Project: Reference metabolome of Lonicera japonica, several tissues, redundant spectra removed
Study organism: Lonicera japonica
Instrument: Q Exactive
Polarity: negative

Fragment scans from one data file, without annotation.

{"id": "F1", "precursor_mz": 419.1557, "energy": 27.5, "mz_array": [59.012, 71.013, 73.028, 75.007, 85.028, 87.044, 89.023, 101.023, 111.008, 113.023, 129.018, 135.080, 137.023, 137.096, 155.107, 156.110, 169.123, 191.055, 199.097, 219.051, 237.061, 241.107, 401.143, 419.155], "intensity_array": [8, 11, 5, 65, 4, 4, 2, 5, 4, 2, 3, 2, 25, 12, 73, 3, 3, 4, 27, 5, 5, 8, 3, 100]}

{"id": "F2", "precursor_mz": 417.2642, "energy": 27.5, "mz_array": [59.013, 72.992, 97.065, 125.023, 125.060, 143.070, 165.127, 247.207, 273.185, 291.196, 292.200], "intensity_array": [9, 5, 6, 5, 48, 72, 21, 12, 8, 100, 8]}

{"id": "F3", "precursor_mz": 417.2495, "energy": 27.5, "mz_array": [55.018, 57.033, 59.012, 71.013, 73.028, 83.013, 85.028, 87.008, 89.023, 95.013, 99.008, 101.023, 113.023, 119.034, 143.034, 159.029, 161.045, 191.055, 417.250], "intensity_array": [5, 6, 46, 100, 26, 10, 41, 4, 30, 7, 12, 60, 41, 15, 6, 10, 49, 4, 31]}

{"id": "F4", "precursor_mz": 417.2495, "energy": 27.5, "mz_array": [55.018, 57.033, 58.005, 59.012, 71.012, 72.992, 73.028, 83.013, 85.028, 87.008, 89.023, 95.013, 99.008, 101.023, 113.023, 119.034, 125.024, 143.034, 159.029, 161.045, 179.055, 191.056, 417.250], "intensity_array": [4, 4, 3, 63, 100, 6, 22, 11, 35, 5, 51, 6, 9, 69, 40, 24, 3, 6, 7, 37, 8, 3, 27]}

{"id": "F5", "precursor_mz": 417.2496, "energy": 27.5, "mz_array": [55.018, 57.033, 59.013, 71.013, 72.992, 73.028, 83.013, 85.028, 87.008, 89.023, 95.013, 99.008, 101.023, 113.023, 119.034, 125.023, 143.034, 159.029, 161.045, 179.055, 191.056, 417.250], "intensity_array": [5, 5, 66, 100, 4, 24, 11, 38, 5, 38, 7, 10, 70, 41, 15, 4, 5, 9, 47, 5, 3, 39]}

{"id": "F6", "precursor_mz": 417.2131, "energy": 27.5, "mz_array": [59.013], "intensity_array": [100]}

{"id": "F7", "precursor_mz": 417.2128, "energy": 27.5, "mz_array": [59.012, 191.055], "intensity_array": [100, 4]}

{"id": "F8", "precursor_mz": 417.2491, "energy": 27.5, "mz_array": [55.018, 57.033, 59.013, 71.013, 72.992, 73.028, 75.007, 83.013, 85.028, 87.007, 89.023, 95.013, 99.007, 101.023, 113.023, 119.034, 125.023, 143.034, 159.029, 161.045, 179.055, 191.056, 255.196, 417.248], "intensity_array": [4, 5, 68, 100, 6, 21, 3, 9, 35, 6, 48, 5, 9, 69, 40, 24, 4, 7, 7, 40, 8, 5, 4, 29]}

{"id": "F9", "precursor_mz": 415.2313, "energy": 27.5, "mz_array": [74.990, 77.005, 337.217, 338.221, 415.231], "intensity_array": [6, 75, 100, 12, 13]}

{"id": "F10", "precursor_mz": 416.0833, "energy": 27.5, "mz_array": [59.012, 61.987, 85.029, 95.049, 191.055, 192.059, 226.097, 261.009, 353.089], "intensity_array": [11, 9, 7, 4, 100, 6, 5, 5, 9]}

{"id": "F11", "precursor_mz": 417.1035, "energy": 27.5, "mz_array": [59.013, 67.018, 68.997, 71.013, 72.992, 73.028, 75.007, 85.028, 87.007, 89.023, 95.049, 101.023, 103.003, 105.018, 111.007, 113.023, 121.028, 123.044, 127.039, 131.033, 139.003, 139.039, 165.055, 175.024, 193.034, 209.045, 241.072, 417.103], "intensity_array": [28, 19, 17, 17, 16, 5, 6, 10, 16, 9, 100, 38, 4, 8, 9, 17, 23, 7, 68, 5, 37, 11, 8, 10, 16, 5, 8, 25]}

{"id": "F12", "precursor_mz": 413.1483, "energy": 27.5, "mz_array": [59.013, 71.013, 79.956, 96.959, 121.029, 173.045, 233.085, 240.123, 251.095, 413.148], "intensity_array": [4, 2, 5, 62, 2, 4, 3, 2, 5, 100]}

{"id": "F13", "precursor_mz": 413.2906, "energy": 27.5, "mz_array": [59.013, 70.834, 70.837, 75.144, 84.366, 95.298, 128.728, 151.468, 157.754, 267.629, 351.608], "intensity_array": [100, 6, 8, 4, 4, 4, 4, 4, 4, 4, 4]}

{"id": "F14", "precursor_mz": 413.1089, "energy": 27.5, "mz_array": [59.012, 71.012, 72.992, 75.007, 85.028, 87.007, 89.023, 95.013, 99.008, 103.002, 113.023, 117.018, 117.034, 119.049, 145.029, 162.031, 163.039, 177.055, 237.077, 249.061, 267.072, 268.075, 413.109], "intensity_array": [16, 24, 5, 13, 22, 9, 7, 5, 8, 8, 27, 3, 4, 35, 17, 28, 31, 25, 4, 23, 100, 5, 53]}

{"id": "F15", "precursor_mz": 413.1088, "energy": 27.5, "mz_array": [59.012, 71.013, 72.992, 75.007, 85.028, 87.008, 89.023, 95.013, 99.007, 113.023, 117.033, 119.049, 145.028, 163.039, 249.061, 267.072, 268.075, 413.109], "intensity_array": [14, 23, 5, 12, 20, 8, 8, 5, 9, 30, 3, 19, 19, 20, 5, 100, 5, 22]}

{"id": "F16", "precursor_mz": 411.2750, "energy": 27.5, "mz_array": [59.012, 78.958, 152.995, 153.998, 154.999], "intensity_array": [100, 9, 10, 4, 9]}

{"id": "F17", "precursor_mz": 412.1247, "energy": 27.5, "mz_array": [59.012, 65.997, 68.013, 69.033, 71.012, 87.007, 89.023, 95.049, 97.028, 101.023, 113.023, 118.029, 119.034, 121.028, 123.044, 135.044, 144.045, 160.076, 162.019, 162.055, 188.071, 190.050, 193.051, 206.081, 230.082, 232.061, 374.118, 412.125], "intensity_array": [47, 19, 48, 24, 36, 12, 26, 9, 72, 16, 12, 28, 12, 12, 20, 14, 12, 16, 11, 10, 100, 16, 11, 9, 24, 21, 20, 22]}

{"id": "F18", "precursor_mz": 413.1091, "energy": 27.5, "mz_array": [57.033, 59.012, 71.013, 72.992, 75.007, 85.028, 87.007, 89.023, 95.013, 99.008, 113.023, 117.034, 119.049, 145.029, 163.039, 237.076, 249.061, 267.072, 268.076, 413.109], "intensity_array": [3, 19, 26, 7, 15, 25, 12, 8, 5, 12, 34, 5, 49, 20, 40, 4, 28, 100, 5, 41]}

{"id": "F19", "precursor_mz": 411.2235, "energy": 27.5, "mz_array": [59.013, 71.013, 73.028, 83.012, 85.028, 89.023, 99.007, 101.023, 113.023, 159.029, 161.045, 191.055, 279.145, 351.202, 352.207], "intensity_array": [100, 35, 14, 7, 19, 7, 7, 32, 10, 4, 24, 4, 31, 34, 4]}

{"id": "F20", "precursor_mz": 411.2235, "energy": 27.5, "mz_array": [59.013, 71.013, 73.028, 83.012, 85.028, 89.023, 99.007, 101.023, 113.023, 159.029, 161.045, 191.055, 279.145, 351.202, 352.207], "intensity_array": [100, 35, 14, 7, 19, 7, 7, 32, 10, 4, 24, 4, 31, 34, 4]}

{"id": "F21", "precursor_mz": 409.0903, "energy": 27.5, "mz_array": [59.013, 69.033, 71.013, 72.992, 85.028, 87.008, 89.023, 93.034, 95.013, 97.028, 98.032, 101.023, 105.033, 113.023, 119.034, 121.029, 121.064, 123.044, 141.018, 143.033, 149.060, 161.045, 167.070, 179.055, 193.050, 194.054, 373.114, 374.116], "intensity_array": [97, 53, 59, 4, 10, 7, 58, 16, 4, 94, 4, 34, 4, 20, 22, 7, 4, 18, 4, 4, 27, 4, 11, 5, 57, 4, 100, 12]}

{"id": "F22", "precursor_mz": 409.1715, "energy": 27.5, "mz_array": [59.013, 71.013, 72.992, 73.028, 85.028, 89.023, 99.008, 101.023, 113.023, 119.034, 125.024, 131.034, 149.045, 161.045, 165.055, 191.055, 251.077, 373.114, 409.169], "intensity_array": [66, 55, 5, 13, 5, 100, 24, 38, 9, 8, 5, 20, 75, 3, 6, 16, 4, 8, 3]}

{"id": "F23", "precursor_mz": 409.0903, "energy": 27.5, "mz_array": [59.013, 69.033, 71.012, 72.992, 85.028, 89.023, 93.033, 97.028, 101.023, 113.023, 119.034, 121.028, 123.044, 149.060, 167.070, 179.054, 191.055, 193.050, 373.114, 374.117], "intensity_array": [60, 32, 31, 5, 7, 33, 10, 46, 20, 12, 12, 4, 9, 19, 7, 5, 5, 43, 100, 9]}

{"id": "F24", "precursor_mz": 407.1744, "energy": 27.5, "mz_array": [79.956, 96.959, 171.102, 211.134, 229.144, 327.217, 407.174], "intensity_array": [19, 100, 4, 4, 5, 7, 61]}

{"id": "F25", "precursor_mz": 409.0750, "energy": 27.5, "mz_array": [59.012, 71.013, 72.992, 75.007, 78.958, 85.028, 87.007, 89.023, 96.959, 99.008, 101.023, 113.023, 115.002, 138.970, 152.011, 191.055, 233.047, 241.002], "intensity_array": [11, 11, 4, 7, 10, 5, 5, 7, 100, 4, 5, 4, 5, 8, 4, 6, 5, 40]}

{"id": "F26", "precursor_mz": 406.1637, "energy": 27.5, "mz_array": [59.013, 61.987, 65.894, 78.958, 91.905, 97.075, 99.925, 168.042, 289.843], "intensity_array": [24, 100, 4, 35, 4, 4, 5, 6, 5]}

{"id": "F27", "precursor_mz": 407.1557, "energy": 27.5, "mz_array": [57.033, 59.013, 67.018, 71.013, 81.033, 83.049, 85.028, 87.008, 93.033, 99.044, 101.023, 101.060, 109.065, 111.044, 122.036, 149.023, 150.031, 153.091, 161.045, 165.055, 171.102, 173.045, 174.048, 191.055, 195.066, 197.081, 215.092, 233.103], "intensity_array": [13, 32, 4, 14, 8, 88, 13, 26, 31, 27, 5, 4, 18, 7, 4, 6, 21, 17, 7, 30, 42, 100, 4, 84, 15, 5, 6, 7]}

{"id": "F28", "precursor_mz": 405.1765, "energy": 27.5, "mz_array": [59.012, 71.013, 85.028, 89.023, 101.023, 113.023, 119.034, 183.102, 191.055, 269.092, 311.104, 329.114, 345.155, 346.159], "intensity_array": [100, 17, 4, 18, 13, 6, 8, 6, 3, 4, 8, 6, 40, 4]}

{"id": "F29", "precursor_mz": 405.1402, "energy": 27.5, "mz_array": [59.013, 68.997, 69.033, 71.012, 85.028, 89.023, 95.013, 95.049, 97.028, 101.023, 113.023, 119.034, 123.044, 127.039, 141.055, 155.034, 243.087], "intensity_array": [33, 40, 10, 23, 4, 30, 28, 3, 8, 100, 9, 11, 19, 3, 51, 65, 33]}

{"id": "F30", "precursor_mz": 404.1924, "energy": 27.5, "mz_array": [59.012, 61.987, 191.055], "intensity_array": [3, 100, 3]}

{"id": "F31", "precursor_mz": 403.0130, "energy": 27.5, "mz_array": [59.013, 61.987, 65.002, 83.013, 107.013, 121.029, 125.024, 133.029, 134.037, 137.023, 151.003, 165.001, 178.026, 204.996, 232.991, 255.031, 257.045, 276.981, 283.025, 284.033, 285.040, 306.075, 314.997, 317.012, 318.016, 331.029, 353.140, 371.149], "intensity_array": [4, 4, 13, 6, 17, 3, 7, 9, 4, 4, 39, 21, 9, 4, 6, 7, 5, 3, 6, 5, 20, 15, 4, 100, 9, 10, 4, 5]}

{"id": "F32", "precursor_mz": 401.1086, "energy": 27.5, "mz_array": [59.012, 68.997, 69.033, 71.013, 85.028, 87.007, 89.023, 93.033, 95.013, 101.023, 113.023, 119.034, 123.044, 127.039, 135.044, 137.023, 149.023, 151.039, 155.034, 161.024, 179.034, 179.055, 189.019, 191.056, 221.045, 222.049, 225.076, 401.109], "intensity_array": [41, 7, 5, 23, 7, 6, 25, 4, 17, 35, 14, 11, 32, 5, 4, 9, 5, 6, 54, 8, 6, 5, 6, 6, 100, 7, 6, 44]}

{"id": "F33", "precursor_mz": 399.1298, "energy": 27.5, "mz_array": [59.012, 152.995, 162.031, 177.055, 178.058, 191.055], "intensity_array": [29, 4, 68, 100, 4, 15]}

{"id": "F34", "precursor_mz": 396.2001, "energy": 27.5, "mz_array": [61.987], "intensity_array": [100]}

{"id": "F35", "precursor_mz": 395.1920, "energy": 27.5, "mz_array": [55.018, 59.012, 71.012, 73.028, 83.013, 85.028, 87.007, 89.023, 95.013, 99.008, 101.023, 113.023, 159.029, 161.045, 263.150, 264.153, 395.192], "intensity_array": [5, 34, 48, 22, 13, 27, 4, 9, 4, 10, 52, 20, 4, 16, 100, 6, 43]}

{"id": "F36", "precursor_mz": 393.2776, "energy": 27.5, "mz_array": [85.933, 97.994, 133.072, 167.957, 214.914, 235.960, 262.224], "intensity_array": [74, 86, 71, 84, 77, 80, 100]}

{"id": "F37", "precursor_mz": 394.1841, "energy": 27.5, "mz_array": [61.987, 78.958], "intensity_array": [100, 17]}

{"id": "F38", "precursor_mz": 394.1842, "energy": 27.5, "mz_array": [61.987], "intensity_array": [100]}

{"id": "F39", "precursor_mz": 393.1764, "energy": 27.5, "mz_array": [58.005, 59.012, 71.013, 72.992, 73.028, 85.028, 89.023, 99.008, 101.023, 113.023, 119.034, 125.023, 131.034, 143.034, 149.045, 161.044, 179.055, 191.055, 393.176], "intensity_array": [5, 92, 65, 4, 18, 9, 100, 25, 37, 15, 14, 4, 15, 4, 41, 4, 7, 12, 18]}

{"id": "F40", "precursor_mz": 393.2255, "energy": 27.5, "mz_array": [57.033, 59.012, 61.987, 70.022, 99.081, 113.096, 129.091, 139.112, 165.127, 171.102, 181.122, 183.138, 193.084, 197.117, 199.133, 207.099, 211.134, 219.099, 233.115, 251.114, 293.123, 293.211, 311.223, 312.226, 315.193, 333.205, 377.197], "intensity_array": [3, 31, 5, 7, 3, 6, 3, 8, 3, 16, 4, 3, 4, 7, 3, 8, 12, 14, 33, 3, 4, 10, 100, 10, 15, 26, 7]}

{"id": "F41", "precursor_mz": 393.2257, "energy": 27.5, "mz_array": [59.013, 61.987, 113.096, 127.039, 129.091, 147.117, 165.127, 169.122, 181.123, 197.117, 199.133, 211.133, 215.105, 233.115, 234.118, 293.124, 293.212, 311.223, 312.226, 333.204, 393.225], "intensity_array": [24, 5, 4, 5, 4, 5, 6, 3, 5, 11, 7, 16, 9, 100, 6, 6, 14, 91, 9, 6, 10]}

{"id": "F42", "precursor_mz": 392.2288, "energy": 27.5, "mz_array": [59.012, 61.987, 71.013, 101.023, 191.055], "intensity_array": [24, 100, 3, 4, 8]}

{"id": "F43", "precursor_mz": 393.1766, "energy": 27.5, "mz_array": [59.013, 71.013, 72.992, 73.028, 85.028, 89.023, 99.008, 101.023, 113.023, 119.034, 125.023, 131.034, 143.034, 149.045, 161.045, 179.055, 191.055, 251.078, 393.176], "intensity_array": [79, 61, 3, 15, 7, 100, 25, 38, 16, 16, 5, 17, 4, 50, 5, 9, 14, 4, 26]}

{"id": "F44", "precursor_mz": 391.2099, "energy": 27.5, "mz_array": [59.012, 111.080, 139.076, 153.127, 205.035, 209.115, 219.100, 248.103, 249.110, 253.105, 291.197, 294.095, 309.207, 310.210, 331.189, 332.192, 363.167], "intensity_array": [35, 3, 7, 4, 3, 6, 8, 4, 5, 8, 14, 4, 46, 4, 100, 11, 9]}

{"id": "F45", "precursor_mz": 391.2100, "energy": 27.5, "mz_array": [59.013, 99.925, 111.080, 151.112, 165.127, 169.123, 197.118, 198.121, 199.133, 211.133, 215.104, 219.100, 220.103, 233.116, 251.113, 263.201, 291.196, 293.124, 309.207, 310.213, 331.189, 375.178], "intensity_array": [53, 3, 38, 5, 6, 10, 100, 4, 4, 10, 4, 86, 5, 43, 5, 5, 18, 11, 83, 11, 29, 4]}

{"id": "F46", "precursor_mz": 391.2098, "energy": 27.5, "mz_array": [59.012, 93.033, 163.112, 165.128, 197.118, 207.099, 219.100, 247.206, 248.103, 291.196, 292.201, 309.207, 310.212, 313.178, 331.189, 332.192], "intensity_array": [34, 4, 4, 5, 5, 4, 9, 6, 4, 49, 5, 57, 7, 21, 100, 10]}

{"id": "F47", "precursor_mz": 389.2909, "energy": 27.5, "mz_array": [59.013, 79.956, 80.964, 94.979, 152.056, 295.853], "intensity_array": [100, 9, 12, 4, 4, 3]}

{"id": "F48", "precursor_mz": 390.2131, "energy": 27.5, "mz_array": [59.013, 61.987, 79.956, 96.959, 178.025, 179.030], "intensity_array": [21, 100, 4, 8, 5, 3]}

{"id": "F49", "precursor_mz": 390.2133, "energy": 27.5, "mz_array": [59.013, 61.987, 71.012, 191.055], "intensity_array": [35, 100, 3, 4]}

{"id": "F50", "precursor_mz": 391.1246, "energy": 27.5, "mz_array": [59.013, 69.033, 71.013, 72.992, 85.028, 87.008, 89.023, 93.033, 95.012, 95.049, 97.028, 101.023, 111.044, 113.023, 119.034, 121.028, 123.044, 123.080, 137.023, 139.039, 149.060, 165.055, 167.034, 167.072, 191.055, 211.061, 347.134, 391.124], "intensity_array": [85, 52, 58, 6, 14, 6, 55, 7, 7, 6, 17, 34, 6, 24, 27, 14, 24, 5, 7, 8, 5, 7, 11, 7, 10, 37, 8, 100]}

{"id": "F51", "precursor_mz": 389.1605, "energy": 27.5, "mz_array": [59.012, 121.065, 123.044, 135.044, 137.023, 149.060, 165.018, 179.071, 180.044, 180.078, 194.058, 194.094, 195.065, 195.102, 208.074, 212.068, 223.097, 224.100, 226.084, 341.102, 361.165, 389.162], "intensity_array": [3, 4, 4, 32, 6, 12, 8, 31, 5, 63, 3, 4, 4, 8, 17, 3, 100, 7, 9, 3, 5, 7]}
